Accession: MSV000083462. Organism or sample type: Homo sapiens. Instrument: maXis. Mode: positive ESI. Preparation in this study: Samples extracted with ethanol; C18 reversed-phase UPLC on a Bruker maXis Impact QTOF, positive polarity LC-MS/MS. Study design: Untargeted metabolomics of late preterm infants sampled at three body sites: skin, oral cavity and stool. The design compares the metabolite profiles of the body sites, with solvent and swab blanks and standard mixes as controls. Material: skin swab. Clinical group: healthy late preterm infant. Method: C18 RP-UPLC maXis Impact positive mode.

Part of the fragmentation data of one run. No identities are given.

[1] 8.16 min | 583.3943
> 133.086	4
> 483.370	2
> 558.021	2
> 580.380	3
> 581.298	3
> 581.412	2
> 583.395	100

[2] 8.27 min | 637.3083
> 147.117	5
> 239.048	2
> 337.025	22
> 338.028	4
> 393.088	35
> 394.089	5
> 469.120	5
> 525.182	30
> 526.186	9
> 581.245	100
> 582.249	33
> 583.251	6
> 637.308	43

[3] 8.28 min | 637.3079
> 147.117	9
> 189.165	2
> 239.048	4
> 295.108	3
> 337.025	31
> 338.030	3
> 393.088	40
> 394.092	7
> 469.120	6
> 525.182	35
> 526.186	9
> 581.245	100
> 582.248	33
> 583.253	6
> 637.308	39

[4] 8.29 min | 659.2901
> 133.087	2
> 136.065	2
> 337.104	2
> 581.255	1
> 583.244	1
> 601.307	2
> 639.322	2
> 656.452	2
> 657.376	2
> 657.458	21
> 659.290	100

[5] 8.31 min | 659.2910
> 136.066	3
> 656.432	6
> 657.461	37
> 659.289	100

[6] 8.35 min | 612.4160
> 117.093	2
> 179.066	2
> 259.032	2
> 269.139	2
> 283.266	8
> 315.097	3
> 331.095	1
> 389.171	2
> 609.332	4
> 609.406	6
> 609.908	3
> 610.358	3
> 610.418	3
> 612.415	100

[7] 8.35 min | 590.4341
> 101.096	3
> 108.086	3
> 117.093	5
> 143.036	2
> 157.124	3
> 180.989	3
> 215.129	2
> 279.233	2
> 323.151	2
> 379.210	4
> 397.222	4
> 411.366	10
> 412.363	2
> 533.242	5
> 587.415	100
> 587.900	3
> 588.417	31
> 590.427	3

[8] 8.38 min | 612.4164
> 179.067	3
> 180.991	4
> 259.037	1
> 269.136	5
> 283.264	3
> 315.097	7
> 317.177	2
> 337.107	2
> 389.174	4
> 543.235	2
> 545.248	1
> 561.255	2
> 609.328	3
> 609.403	5
> 609.901	2
> 610.354	2
> 610.412	2
> 612.415	100

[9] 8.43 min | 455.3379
> 121.103	3
> 145.099	3
> 149.059	3
> 213.127	3
> 297.185	3
> 409.310	3
> 435.334	3
> 437.345	10
> 438.340	4
> 452.317	4
> 452.352	3
> 452.516	3
> 453.336	9
> 455.335	100

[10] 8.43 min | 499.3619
> 441.213	3
> 497.286	9
> 497.326	5
> 497.386	10
> 499.362	100

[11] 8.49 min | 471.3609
> 109.102	8
> 119.086	5
> 307.113	6
> 311.298	7
> 368.352	5
> 425.347	6
> 469.362	14
> 471.368	100

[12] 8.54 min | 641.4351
> 305.157	5
> 325.198	14
> 326.202	4
> 337.105	10
> 338.114	3
> 638.421	3
> 639.412	6
> 639.452	4
> 639.877	3
> 641.438	100

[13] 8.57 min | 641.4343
> 125.100	1
> 175.136	2
> 297.277	1
> 305.159	5
> 325.200	8
> 337.106	5
> 338.104	2
> 447.300	1
> 505.339	1
> 638.436	2
> 639.381	2
> 639.422	3
> 639.890	1
> 641.437	100

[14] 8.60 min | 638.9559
> 117.088	16
> 325.200	100
> 337.104	81
> 447.298	17
> 563.367	15
> 636.436	18
> 636.491	17
> 637.371	15
> 637.426	32

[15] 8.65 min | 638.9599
> 175.128	15
> 305.155	19
> 325.201	100
> 337.064	16
> 337.104	91
> 338.107	21
> 389.257	18
> 447.299	15
> 581.282	19
> 635.436	30
> 635.491	29
> 636.446	44
> 636.498	15
> 637.356	24
> 637.415	37
> 637.444	43

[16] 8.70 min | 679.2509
> 337.105	46
> 338.109	10
> 339.113	2
> 365.137	100
> 366.141	22
> 367.141	4
> 677.451	6

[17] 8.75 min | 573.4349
> 261.111	4
> 337.105	9
> 365.140	6
> 411.359	2
> 571.368	2
> 571.421	2
> 573.434	100

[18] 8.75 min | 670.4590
> 117.091	3
> 325.193	2
> 365.139	4
> 667.431	3
> 667.511	6
> 668.404	3
> 668.487	3
> 668.525	3
> 670.454	100

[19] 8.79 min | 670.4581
> 186.125	1
> 365.140	1
> 447.293	1
> 505.344	1
> 623.220	1
> 667.411	2
> 667.514	4
> 668.404	2
> 668.524	2
> 670.457	100

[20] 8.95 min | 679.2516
> 117.091	4
> 137.104	2
> 337.105	50
> 338.107	9
> 365.137	100
> 366.140	23
> 367.146	3
> 677.399	3
> 677.468	3

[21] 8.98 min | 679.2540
> 87.043	3
> 99.081	3
> 108.086	5
> 117.091	4
> 157.121	3
> 175.133	6
> 337.105	45
> 338.108	9
> 365.136	100
> 366.139	23
> 367.147	3
> 676.442	2
> 677.413	4

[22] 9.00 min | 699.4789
> 117.093	1
> 175.132	1
> 331.211	1
> 337.107	2
> 349.185	1
> 389.248	1
> 459.328	1
> 505.336	1
> 679.456	1
> 696.471	1
> 697.489	1
> 699.478	100

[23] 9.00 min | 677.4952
> 87.046	3
> 99.081	2
> 108.086	9
> 117.091	8
> 137.106	2
> 157.123	3
> 175.134	6
> 233.174	3
> 337.106	46
> 338.109	11
> 365.137	100
> 366.140	19
> 675.442	4
> 677.495	3

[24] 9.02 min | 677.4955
> 87.046	4
> 108.086	10
> 115.074	4
> 117.090	6
> 157.123	5
> 175.132	5
> 233.174	4
> 337.106	44
> 338.108	8
> 365.137	100
> 366.140	18
> 367.145	2
> 675.454	3

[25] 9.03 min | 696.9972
> 117.092	20
> 157.105	17
> 186.121	18
> 313.198	14
> 337.102	19
> 349.185	15
> 384.326	16
> 389.246	16
> 401.350	25
> 447.297	28
> 505.345	28
> 563.374	22
> 564.380	15
> 621.418	14
> 622.426	14
> 665.586	17
> 679.428	14
> 679.466	17
> 693.460	100
> 694.457	45
> 695.471	24

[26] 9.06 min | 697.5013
> 105.071	7
> 117.092	4
> 233.177	6
> 286.208	4
> 337.102	8
> 349.183	4
> 355.301	12
> 367.302	5
> 384.326	100
> 385.330	17
> 401.306	7
> 401.354	70
> 402.359	11
> 447.296	6
> 448.295	5
> 505.330	4
> 563.396	7
> 621.421	5
> 665.598	47
> 666.598	13
> 694.458	11
> 695.469	9
> 695.526	7

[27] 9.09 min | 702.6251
> 131.088	2
> 337.103	3
> 355.301	5
> 365.137	15
> 384.327	65
> 385.330	19
> 401.354	29
> 402.358	10
> 665.599	21
> 666.606	10
> 698.970	25
> 699.477	100
> 699.980	91
> 700.480	45
> 700.983	15

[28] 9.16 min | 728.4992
> 447.301	2
> 505.336	2
> 724.969	3
> 725.485	3
> 725.970	1
> 726.512	1
> 728.498	100

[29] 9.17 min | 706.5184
> 87.044	12
> 99.081	12
> 108.087	12
> 115.076	10
> 117.092	27
> 118.097	5
> 137.107	8
> 157.124	12
> 175.132	18
> 233.173	9
> 291.222	6
> 309.227	5
> 365.135	100
> 366.139	19
> 651.331	6
> 667.615	4
> 702.957	9
> 703.466	9
> 703.525	11
> 704.469	5
> 704.525	5

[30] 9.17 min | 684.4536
> 115.076	3
> 248.998	3
> 295.007	7
> 313.034	3
> 337.102	5
> 364.361	4
> 365.134	7
> 366.142	9
> 367.141	4
> 381.386	21
> 382.390	4
> 645.633	16
> 646.638	9
> 647.649	3
> 661.457	3
> 661.958	4
> 663.653	3
> 680.941	11
> 681.428	3
> 681.487	3
> 682.427	3
> 684.451	100

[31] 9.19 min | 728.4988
> 117.091	1
> 157.102	1
> 175.134	1
> 186.125	1
> 215.146	1
> 365.137	1
> 389.253	2
> 447.296	1
> 505.336	1
> 507.336	1
> 563.375	1
> 564.370	1
> 621.420	1
> 679.449	1
> 724.967	1
> 725.416	1
> 725.474	1
> 725.969	1
> 726.538	1
> 728.499	100

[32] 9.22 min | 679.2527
> 337.104	45
> 338.108	9
> 365.137	100
> 366.142	28
> 367.144	3
> 381.385	6
> 645.631	5
> 677.424	3
> 677.479	3

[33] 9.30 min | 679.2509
> 184.076	2
> 337.104	45
> 338.107	15
> 339.111	2
> 365.137	100
> 366.139	27
> 367.141	5
> 677.414	4
> 677.461	5

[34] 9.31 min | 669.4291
> 311.301	4
> 325.200	8
> 646.423	10
> 646.935	8
> 667.408	22
> 669.429	100

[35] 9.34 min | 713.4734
> 87.046	3
> 99.081	3
> 115.078	5
> 117.091	3
> 175.133	2
> 337.100	5
> 387.241	3
> 389.249	5
> 445.258	4
> 505.334	5
> 619.400	2
> 621.414	3
> 690.461	3
> 690.963	3
> 710.412	3
> 710.466	3
> 711.431	8
> 713.476	100

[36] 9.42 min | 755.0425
> 115.077	18
> 117.092	100
> 157.103	38
> 175.133	32
> 215.145	31
> 233.176	20
> 313.193	22
> 337.099	20
> 389.250	72
> 436.676	19
> 447.293	58
> 505.335	27
> 563.379	39
> 619.405	18
> 621.415	58
> 622.432	23
> 679.459	42
> 737.497	26
> 751.517	24
> 752.541	20

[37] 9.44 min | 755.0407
> 115.075	28
> 117.090	65
> 157.104	34
> 175.133	62
> 186.121	59
> 244.163	24
> 331.216	26
> 337.101	42
> 389.256	63
> 447.290	74
> 448.297	41
> 505.335	100
> 563.379	83
> 621.428	39
> 679.462	49
> 737.503	28
> 738.515	33
> 753.513	26

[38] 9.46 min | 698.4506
> 337.112	5
> 384.330	7
> 675.447	7
> 675.950	6
> 676.454	5
> 696.560	3
> 698.451	100

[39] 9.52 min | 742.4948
> 115.076	10
> 117.090	7
> 156.092	3
> 157.120	3
> 175.133	6
> 206.139	3
> 233.176	5
> 313.193	3
> 337.108	4
> 387.233	3
> 389.250	8
> 445.279	6
> 447.288	9
> 505.334	8
> 563.377	4
> 621.423	5
> 679.459	5
> 737.505	7
> 739.559	4
> 742.495	100

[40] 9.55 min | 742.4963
> 115.074	6
> 447.296	4
> 503.317	4
> 505.327	4
> 679.451	6
> 719.494	6
> 742.493	100

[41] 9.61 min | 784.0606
> 108.086	59
> 115.077	27
> 117.091	100
> 175.135	88
> 186.124	54
> 215.146	22
> 233.176	47
> 244.170	24
> 331.211	28
> 337.107	23
> 338.111	21
> 389.248	50
> 445.284	26
> 447.296	57
> 448.298	21
> 505.339	62
> 506.339	29
> 563.379	53
> 564.389	26
> 621.423	56
> 679.459	36
> 737.498	29

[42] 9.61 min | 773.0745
> 99.081	18
> 115.075	47
> 117.092	74
> 157.104	38
> 157.123	29
> 175.133	70
> 186.124	39
> 233.175	43
> 313.199	34
> 331.211	39
> 371.241	19
> 389.251	100
> 390.255	22
> 445.274	19
> 447.293	97
> 448.299	29
> 505.335	93
> 506.339	27
> 561.360	23
> 563.378	79
> 564.384	27
> 619.403	20
> 621.419	85
> 622.422	26
> 679.463	66
> 680.464	22
> 737.504	61
> 771.515	18

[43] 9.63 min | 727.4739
> 200.119	7
> 203.131	6
> 704.481	8
> 704.974	8
> 727.472	100

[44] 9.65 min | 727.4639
> 235.680	7
> 704.468	8
> 725.469	6
> 727.474	100

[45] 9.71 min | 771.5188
> 101.097	4
> 115.075	10
> 117.089	13
> 157.124	7
> 175.138	6
> 186.123	6
> 233.178	7
> 255.160	4
> 291.215	4
> 371.247	4
> 387.238	6
> 389.252	20
> 445.280	5
> 447.298	8
> 503.315	4
> 505.341	10
> 563.380	10
> 564.379	4
> 619.404	5
> 621.427	9
> 679.464	9
> 680.463	5
> 737.498	5
> 771.516	100

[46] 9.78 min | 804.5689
> 99.082	26
> 115.074	40
> 117.091	95
> 157.103	43
> 157.121	30
> 175.133	80
> 186.124	43
> 233.175	45
> 313.199	26
> 371.240	22
> 389.252	95
> 447.292	92
> 503.324	25
> 505.334	100
> 506.339	44
> 561.363	21
> 563.379	83
> 564.380	31
> 619.406	26
> 621.418	93
> 622.422	26
> 679.458	72
> 680.467	21
> 737.504	64
> 738.507	35
> 795.545	42
> 796.547	22
> 802.889	21

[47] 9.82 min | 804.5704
> 99.081	22
> 115.077	41
> 117.091	100
> 157.103	44
> 157.122	38
> 175.133	75
> 186.123	44
> 233.174	44
> 313.197	28
> 331.208	34
> 371.238	26
> 389.252	95
> 447.295	96
> 448.294	25
> 503.320	24
> 505.333	99
> 506.341	27
> 563.381	78
> 564.380	25
> 619.407	23
> 621.419	61
> 622.418	25
> 679.456	68
> 680.463	23
> 737.503	54
> 738.507	23
> 795.542	45
> 796.548	20

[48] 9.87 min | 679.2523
> 243.099	3
> 337.104	51
> 338.107	5
> 365.135	100
> 366.138	22
> 367.150	4
> 677.413	5

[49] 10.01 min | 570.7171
> 155.078	5
> 174.071	3
> 175.066	5
> 203.091	9
> 232.116	4
> 307.108	3
> 505.335	3
> 570.716	100

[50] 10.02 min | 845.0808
> 117.090	1
> 175.137	1
> 186.124	1
> 233.176	2
> 337.100	1
> 389.253	2
> 447.296	2
> 505.329	1
> 563.392	1
> 622.451	1
> 679.467	2
> 795.546	1
> 843.500	1
> 843.571	11
> 845.084	100

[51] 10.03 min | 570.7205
> 154.047	3
> 155.078	5
> 174.071	5
> 203.092	5
> 204.093	3
> 232.112	4
> 261.136	3
> 423.196	2
> 568.492	4
> 570.718	100
